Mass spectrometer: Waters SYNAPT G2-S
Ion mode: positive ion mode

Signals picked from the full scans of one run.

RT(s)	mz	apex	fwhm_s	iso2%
734	641.511	1.5e4	20	-
804	399.250	1.7e4	600	-
807	645.466	2.1e4	197	-
807	689.491	1.6e4	341	-
810	681.494	5.3e4	35	-
810	725.519	3.8e4	35	-
810	747.533	2.9e4	35	-
810	667.477	1.9e4	264	-
810	623.451	1.9e4	321	-
810	601.438	1.7e4	277	-
810	770.048	1.5e4	35	-
810	430.389	1.4e4	293	-
810	791.558	1.4e4	38	-
815	813.683	6.5e5	11	-
815	659.481	6.0e4	29	-
815	637.468	6.0e4	35	-
815	703.506	4.9e4	35	-
815	615.455	4.6e4	35	-
815	593.440	4.5e4	35	-
815	571.427	3.2e4	41	-
815	1080.796	1.4e4	29	-
818	787.667	2.1e5	14	-
818	551.502	1.2e5	14	-
818	591.495	1.0e5	14	-
818	758.220	5.9e4	20	56
818	607.466	3.5e4	14	-
818	578.659	2.9e4	17	-
818	549.415	2.3e4	41	-
818	992.743	1.5e4	26	-
818	527.401	1.5e4	35	-
818	948.718	1.5e4	29	-
818	904.691	1.5e4	32	-
818	1036.770	1.4e4	26	-
818	1124.823	1.4e4	29	-
818	860.665	1.3e4	32	-
821	413.266	1.2e5	347	4
821	313.273	5.7e4	72	-
821	429.239	4.2e4	382	10
821	149.024	3.6e4	213	-
821	217.018	3.3e4	136	-
821	767.598	2.1e4	78	-
821	816.641	2.0e4	23	-
824	577.518	1.6e5	12	-
824	617.511	1.6e5	12	-
824	633.485	6.5e4	12	-
824	667.526	5.2e4	20	-
824	683.500	3.6e4	9	-
824	341.304	2.9e4	21	-
824	645.536	2.5e4	15	-
827	441.297	1.0e5	46	5
827	339.288	6.6e4	26	-
827	457.271	4.3e4	261	14
827	127.148	1.7e4	55	-
827	419.314	1.5e4	52	-
830	338.342	3.7e5	55	3
830	603.533	1.6e5	18	-
830	321.315	2.2e4	180	-
830	455.312	2.1e4	55	-
830	703.545	1.9e4	70	-
830	693.563	1.9e4	70	-
830	698.591	1.5e4	70	-
833	643.526	1.8e5	18	-
833	659.495	9.0e4	15	17
833	282.279	4.2e4	183	-
833	566.555	2.3e4	67	-
833	588.534	2.3e4	20	-
833	425.326	1.8e4	101	-
833	337.273	1.7e4	12	-
833	469.329	1.5e4	52	-
836	684.570	4.8e4	14	-
836	283.263	2.2e4	174	-
836	311.294	1.3e4	353	-
839	640.586	1.6e4	43	-
844	666.601	2.4e4	46	-
844	692.617	1.6e4	49	-
844	495.265	1.6e4	63	-
844	733.535	1.5e4	84	26
844	717.561	1.3e4	76	-
847	522.596	9.6e4	46	7
847	593.598	5.9e4	14	-
847	615.579	2.5e4	14	-
847	731.577	1.4e4	61	-
850	696.647	1.9e4	66	-
853	832.240	1.3e5	15	63
853	668.616	2.9e4	55	19
853	694.632	2.8e4	55	-
856	647.457	5.4e4	12	-
856	761.572	1.9e4	52	25
856	745.593	1.6e4	52	-
856	750.405	1.6e4	12	-
859	550.628	1.0e6	53	5
859	815.699	1.1e5	12	-
859	624.628	2.4e4	20	-
859	685.434	1.7e4	66	-
859	795.629	1.6e4	64	76
859	467.372	1.6e4	58	-
862	663.453	1.8e5	63	10
862	705.501	7.4e4	55	14
862	607.390	3.5e4	66	-
862	551.328	2.7e4	66	-
862	619.525	1.9e4	44	-
862	813.595	1.3e4	38	-
865	605.545	2.4e4	38	-
865	645.539	2.0e4	26	-
865	684.203	1.8e4	72	49
868	630.617	2.0e5	11	-
868	721.593	1.4e4	46	-
873	310.310	5.1e4	87	-
873	765.556	3.9e4	11	-
873	594.586	2.5e4	43	-
873	328.321	1.9e4	171	-
876	719.521	2.2e4	87	20
879	906.259	1.4e5	12	73
879	565.565	2.9e4	78	-
879	661.532	2.3e4	43	-
879	656.581	2.0e4	43	-
879	677.510	1.9e4	49	-
879	759.562	1.6e4	12	-
879	587.547	1.4e4	81	-
882	383.317	2.2e4	44	-
882	687.551	1.4e4	41	-
882	682.598	1.4e4	41	-
894	607.564	2.3e4	35	-
894	647.556	1.5e4	29	-
902	980.278	1.3e5	20	-
902	632.633	3.4e4	11	-
902	672.625	2.5e4	11	-
905	904.831	2.5e4	20	-
905	901.689	1.5e4	29	-
905	885.703	1.3e4	58	-
908	689.568	1.8e4	34	-
908	705.540	1.7e4	29	-
908	411.347	1.6e4	40	-
908	684.613	1.6e4	34	-
911	930.848	2.3e4	21	-
920	1054.297	1.8e5	14	99
920	906.848	3.8e4	17	-
923	755.615	2.2e4	23	-
923	771.589	2.2e4	23	-
923	750.660	1.9e4	23	-
926	932.863	3.5e4	14	-
926	929.720	2.7e4	20	-
926	913.742	2.6e4	20	-
926	908.790	1.5e4	14	-
931	743.614	5.0e4	23	-
931	759.590	4.8e4	20	-
931	573.487	4.6e4	11	-
931	717.598	2.6e4	23	-
931	712.644	2.1e4	23	-
931	733.572	2.1e4	23	-
931	958.878	2.0e4	17	-
931	439.377	1.6e4	55	-
931	776.675	1.5e4	20	-
931	797.606	1.3e4	23	-
934	599.503	1.0e6	9	-
934	738.659	4.9e4	23	-
934	649.612	1.5e4	23	-
934	842.703	1.3e4	17	-
937	1128.316	1.5e5	9	-
937	764.675	9.7e4	23	-
937	769.630	7.0e4	23	-
937	785.605	6.1e4	23	-
937	533.529	5.6e4	24	-
937	507.513	3.4e4	24	-
937	731.613	2.0e4	23	-
937	726.660	1.9e4	21	-
940	795.646	5.9e4	18	-
940	811.621	5.6e4	18	-
940	747.588	1.6e4	26	-
943	752.676	9.4e4	18	-
943	757.631	8.5e4	18	-
943	773.605	7.5e4	18	-
943	790.691	7.0e4	18	-
943	519.441	5.9e4	38	-
943	934.878	2.1e4	18	-
943	479.409	1.6e4	43	-
946	778.691	1.8e5	15	-
946	783.647	1.4e5	15	-
946	799.620	1.1e5	15	-
946	663.628	2.7e4	20	-
946	816.707	2.5e4	26	-
946	821.662	1.8e4	18	-
946	837.636	1.8e4	18	-
946	856.722	1.5e4	21	35
946	960.894	1.5e4	18	-
946	915.684	1.3e4	12	-
949	601.517	7.8e4	12	-
949	927.661	2.2e4	340	-
949	627.534	2.2e4	29	-
949	894.752	1.7e4	12	-
949	521.528	1.6e4	23	-
949	547.544	1.4e4	23	-
952	788.894	1.6e5	14	-
952	804.707	9.1e4	17	-
952	740.675	6.8e4	20	12
952	533.455	6.6e4	35	-
952	809.662	6.4e4	17	-
952	825.636	6.1e4	17	-
952	745.629	5.9e4	17	13
952	467.408	5.0e4	40	-
